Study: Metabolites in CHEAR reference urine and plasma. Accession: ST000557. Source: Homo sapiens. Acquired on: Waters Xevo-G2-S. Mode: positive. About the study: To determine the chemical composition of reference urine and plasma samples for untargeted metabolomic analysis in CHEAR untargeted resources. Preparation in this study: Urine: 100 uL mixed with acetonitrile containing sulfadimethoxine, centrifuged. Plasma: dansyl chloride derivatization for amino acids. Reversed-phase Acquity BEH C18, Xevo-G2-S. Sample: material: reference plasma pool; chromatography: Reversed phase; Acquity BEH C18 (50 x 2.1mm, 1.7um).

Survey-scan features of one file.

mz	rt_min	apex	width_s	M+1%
140.003	0.24	5.6e2	8	-
200.031	0.24	4.7e2	8	-
346.000	0.31	8.0e2	6	-
235.092	0.31	6.8e2	8	-
367.992	0.31	5.2e2	5	-
221.020	0.33	4.1e4	3	4
346.010	0.33	4.3e3	6	-
160.250	0.35	3.5e5	4	0
143.061	0.35	2.4e5	4	8
160.412	0.35	1.5e5	3	-
143.214	0.35	7.1e4	3	-
160.540	0.35	4.6e4	3	-
160.705	0.35	2.9e4	3	-
160.574	0.35	2.3e4	3	-
134.061	0.35	1.8e4	4	5
142.053	0.35	9.5e3	4	-
116.051	0.35	5.4e3	4	-
293.100	0.35	5.0e3	5	-
117.055	0.35	1.1e3	4	-
346.018	0.35	1.1e3	8	-
160.087	0.36	7.0e5	5	4
315.080	0.36	9.5e3	4	-
162.101	0.36	4.0e2	5	-
391.966	0.47	1.4e3	14	-
287.952	0.50	4.8e2	14	-
278.973	0.52	6.5e2	5	24
395.977	0.53	4.2e2	6	-
280.955	0.55	7.9e2	23	-
388.959	0.55	6.0e2	7	-
221.039	0.57	6.1e2	12	-
116.047	0.57	3.9e2	22	-
389.970	0.60	2.8e3	34	-
395.962	0.60	4.5e2	7	-
280.945	0.62	8.4e2	10	-
327.037	0.62	5.3e2	12	-
288.941	0.62	5.1e2	8	-
324.024	0.66	5.5e2	9	-
390.976	0.66	5.1e2	12	-
286.959	0.66	5.1e2	8	-
284.935	0.67	4.3e2	12	-
